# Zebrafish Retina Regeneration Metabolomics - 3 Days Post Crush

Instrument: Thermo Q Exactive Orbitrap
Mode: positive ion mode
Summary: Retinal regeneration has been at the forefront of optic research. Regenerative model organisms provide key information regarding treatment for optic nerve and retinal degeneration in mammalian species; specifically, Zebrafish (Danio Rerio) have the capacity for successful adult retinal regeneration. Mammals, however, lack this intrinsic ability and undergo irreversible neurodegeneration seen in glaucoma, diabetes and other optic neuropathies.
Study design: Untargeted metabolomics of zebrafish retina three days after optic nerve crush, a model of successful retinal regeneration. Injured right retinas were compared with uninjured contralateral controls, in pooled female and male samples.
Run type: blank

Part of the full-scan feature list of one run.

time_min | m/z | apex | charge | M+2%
4.06 | 164.136 | 2.8e4 | - | -
4.08 | 127.073 | 7.0e4 | - | -
4.08 | 145.097 | 5.7e4 | - | -
4.08 | 131.118 | 4.7e4 | - | -
4.08 | 120.102 | 4.4e4 | - | -
4.08 | 128.082 | 4.3e4 | - | -
4.08 | 173.103 | 4.2e4 | - | -
4.08 | 199.096 | 4.1e4 | - | -
4.08 | 103.095 | 3.2e4 | - | -
4.08 | 169.097 | 3.0e4 | - | -
4.09 | 240.967 | 7.9e4 | - | -
4.11 | 141.138 | 5.9e4 | - | -
4.11 | 335.923 | 5.2e4 | - | -
4.11 | 182.935 | 4.7e4 | - | -
4.11 | 182.165 | 4.4e4 | - | -
4.11 | 266.938 | 3.9e4 | - | -
4.11 | 156.149 | 3.8e4 | - | -
4.11 | 318.909 | 3.6e4 | - | -
4.11 | 413.265 | 3.3e4 | - | -
4.11 | 143.154 | 3.2e4 | - | -
4.13 | 178.159 | 7.4e4 | - | -
4.13 | 144.979 | 5.3e4 | - | -
4.13 | 250.922 | 4.5e4 | - | -
4.13 | 295.088 | 4.3e4 | - | -
4.13 | 223.961 | 3.9e4 | - | -
4.13 | 327.897 | 3.7e4 | - | -
4.13 | 180.159 | 3.4e4 | - | -
4.13 | 148.112 | 2.6e4 | - | -
4.13 | 89.108 | 2.5e4 | - | -
4.15 | 163.123 | 5.0e4 | - | -
4.15 | 127.087 | 3.6e4 | - | -
4.15 | 297.082 | 3.0e4 | - | -
4.15 | 88.040 | 2.7e4 | - | -
4.15 | 212.143 | 2.6e4 | - | -
4.16 | 172.956 | 5.0e4 | - | -
4.16 | 142.948 | 3.1e4 | - | -
4.16 | 131.930 | 3.0e4 | - | -
4.16 | 193.158 | 2.5e4 | - | -
4.18 | 133.960 | 4.3e4 | - | -
4.20 | 98.097 | 3.2e4 | - | -
4.20 | 256.175 | 2.9e4 | - | -
4.20 | 252.019 | 2.8e4 | - | -
4.22 | 183.993 | 3.8e4 | - | -
4.22 | 120.056 | 3.3e4 | - | -
4.22 | 304.894 | 3.1e4 | - | -
4.22 | 227.164 | 2.3e4 | - | -
4.23 | 129.957 | 3.9e4 | - | -
4.23 | 271.226 | 3.9e4 | - | -
4.23 | 299.257 | 3.1e4 | - | -
4.23 | 250.201 | 3.0e4 | - | -
4.25 | 217.112 | 2.5e4 | - | -
4.25 | 210.133 | 2.3e4 | - | -
4.27 | 226.959 | 6.0e4 | - | -
4.27 | 115.088 | 3.7e4 | - | -
4.27 | 164.930 | 3.6e4 | - | -
4.27 | 155.118 | 2.9e4 | - | -
4.27 | 131.070 | 2.6e4 | - | -
4.29 | 147.977 | 3.0e4 | - | -
4.30 | 159.027 | 4.6e4 | - | -
4.30 | 145.133 | 3.0e4 | - | -
4.30 | 89.108 | 2.9e4 | - | -
4.30 | 288.224 | 2.7e4 | - | -
4.30 | 159.955 | 2.7e4 | - | -
4.30 | 221.074 | 2.5e4 | - | -
4.32 | 177.951 | 5.1e4 | - | -
4.32 | 209.190 | 3.4e4 | - | -
4.32 | 140.107 | 3.3e4 | - | -
4.32 | 254.980 | 3.0e4 | - | -
4.32 | 219.847 | 2.9e4 | - | -
4.32 | 313.876 | 2.9e4 | - | -
4.32 | 96.081 | 2.8e4 | - | -
4.32 | 199.095 | 2.5e4 | - | -
4.32 | 111.055 | 2.4e4 | - | -
4.34 | 199.096 | 3.5e4 | - | -
4.34 | 253.216 | 3.1e4 | - | -
4.34 | 168.074 | 3.0e4 | - | -
4.34 | 174.956 | 2.7e4 | - | -
4.34 | 371.100 | 2.6e4 | - | -
4.34 | 157.133 | 2.2e4 | - | -
4.37 | 85.102 | 2.7e4 | - | -
4.37 | 237.184 | 2.4e4 | - | -
4.37 | 136.076 | 2.3e4 | - | -
4.39 | 177.013 | 7.1e4 | - | -
4.39 | 198.995 | 5.8e4 | - | -
4.39 | 180.132 | 2.9e4 | - | -
4.39 | 219.113 | 2.9e4 | - | -
4.39 | 242.972 | 2.5e4 | - | -
4.39 | 324.882 | 2.4e4 | - | -
4.41 | 98.097 | 2.7e4 | - | -
4.41 | 289.831 | 2.6e4 | - | -
4.41 | 227.164 | 2.6e4 | - | -
4.41 | 193.158 | 2.3e4 | - | -
4.43 | 202.915 | 6.2e4 | - | -
4.43 | 113.071 | 2.5e4 | - | -
4.44 | 287.834 | 4.4e4 | - | -
4.44 | 243.892 | 3.5e4 | - | -
4.44 | 206.894 | 2.6e4 | - | -
4.46 | 144.985 | 5.8e4 | - | -
4.46 | 172.975 | 3.6e4 | - | -
4.46 | 140.126 | 3.1e4 | - | -
